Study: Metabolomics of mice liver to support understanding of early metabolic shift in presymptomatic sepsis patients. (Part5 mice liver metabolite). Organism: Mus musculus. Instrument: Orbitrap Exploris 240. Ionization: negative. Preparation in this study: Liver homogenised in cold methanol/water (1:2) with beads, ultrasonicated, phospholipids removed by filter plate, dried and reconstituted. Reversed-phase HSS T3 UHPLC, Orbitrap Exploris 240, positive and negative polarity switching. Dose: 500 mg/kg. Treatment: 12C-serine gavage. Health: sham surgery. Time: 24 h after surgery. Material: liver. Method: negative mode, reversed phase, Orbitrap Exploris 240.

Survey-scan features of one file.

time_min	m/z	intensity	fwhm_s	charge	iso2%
10.26	219.951	9.6e4	20	-	-
10.26	266.896	4.1e4	22	-	-
10.28	102.933	6.9e4	4	-	-
10.35	127.942	4.0e4	26	-	-
10.35	384.874	4.0e4	9	-	-
10.36	209.919	4.1e4	10	-	-
10.37	257.919	4.4e4	106	-	-
10.39	390.872	4.4e4	26	-	-
10.39	557.871	4.1e4	43	-	-
10.42	174.926	4.7e4	38	-	-
10.45	425.258	2.2e5	4	1	-
10.47	102.934	7.5e4	13	-	-
10.49	489.825	5.2e4	36	-	-
10.52	327.906	3.7e4	32	-	-
10.53	102.934	8.6e4	15	-	-
10.53	672.780	4.3e4	40	-	-
10.54	325.833	6.4e4	24	-	-
10.56	157.863	3.8e4	12	-	-
10.56	357.922	3.8e4	53	-	-
10.57	474.781	4.8e4	109	-	-
10.57	147.942	4.2e4	16	-	-
10.58	469.284	1.4e5	5	-	-
10.59	191.932	5.3e4	62	-	-
10.59	250.884	4.1e4	26	-	-
10.60	178.904	4.4e4	83	-	-
10.60	518.831	4.0e4	12	-	-
10.61	124.891	4.1e4	12	-	-
10.61	223.951	4.0e4	91	-	-
10.61	611.717	4.0e4	13	-	-
10.61	83.931	3.8e4	5	-	-
10.62	590.347	5.8e4	5	-	-
10.62	132.923	4.2e4	5	-	-
10.62	162.934	3.7e4	18	-	-
10.63	309.857	4.3e4	33	-	-
10.63	266.896	3.7e4	18	-	-
10.63	384.874	3.7e4	11	-	-
10.64	428.100	4.5e4	3	-	-
10.64	483.791	3.8e4	5	-	-
10.65	426.104	4.8e4	8	-	-
10.65	209.919	4.8e4	5	-	-
10.67	112.988	4.4e4	5	-	-
10.67	463.890	4.1e4	7	-	-
10.67	793.690	4.0e4	49	-	-
10.68	204.018	6.4e4	85	-	-
10.68	324.835	5.1e4	163	-	-
10.70	365.884	4.3e4	15	-	-
10.71	513.310	1.0e5	5	-	-
10.72	199.887	4.3e4	43	-	-
10.78	219.951	1.3e5	34	-	-
10.78	200.859	1.2e5	5	-	-
10.78	83.931	5.9e4	11	-	-
10.78	121.923	5.3e4	12	-	-
10.78	212.921	4.9e4	36	-	-
10.78	209.919	4.4e4	8	-	-
10.78	146.884	4.0e4	20	-	-
10.78	171.947	3.9e4	10	-	-
10.78	493.819	3.9e4	6	-	-
10.79	102.934	7.5e4	5	-	-
10.80	321.211	8.1e4	5	-	-
10.80	305.870	3.9e4	20	-	-
10.80	624.755	3.8e4	111	-	-
10.81	557.337	6.0e4	5	-	-
10.81	147.939	3.8e4	51	-	-
10.82	358.841	4.6e4	75	-	-
10.83	178.904	3.7e4	10	-	-
10.85	507.876	4.1e4	88	-	-
10.86	327.831	4.6e4	38	-	-
10.86	290.890	3.7e4	13	-	-
10.88	407.879	4.3e4	4	-	-
10.90	102.933	8.0e4	5	-	-
10.91	98.939	1.6e5	5	-	-
10.91	132.923	1.5e5	3	-	-
10.91	114.949	8.3e4	5	-	-
10.91	295.882	6.0e4	262	-	-
10.91	342.824	4.5e4	8	-	-
10.91	162.934	4.3e4	16	-	-
10.91	657.717	3.7e4	9	-	-
10.92	426.829	3.9e4	13	-	-
10.92	250.884	3.8e4	34	-	-
10.93	601.363	4.2e4	5	-	-
10.94	338.874	2.1e5	5	-	-
10.94	527.808	2.0e5	3	-	-
10.94	222.950	1.3e5	58	-	-
10.94	498.784	1.3e5	5	-	-
10.94	350.858	1.1e5	3	-	-
10.94	183.856	1.0e5	7	-	-
10.94	262.858	1.0e5	6	-	-
10.94	102.934	6.9e4	5	-	-
10.94	201.867	6.7e4	5	-	-
10.94	147.947	5.6e4	46	-	-
10.94	212.921	5.1e4	6	-	-
10.94	673.742	4.9e4	44	-	-
10.94	176.949	4.5e4	27	-	-
10.94	678.796	4.1e4	7	-	-
10.94	259.872	3.8e4	6	-	-
10.95	747.692	4.9e4	157	-	-
10.95	464.803	4.3e4	53	-	-
10.95	251.938	3.8e4	51	-	-
10.96	390.872	5.0e4	22	-	-
10.97	257.920	4.3e4	105	-	-
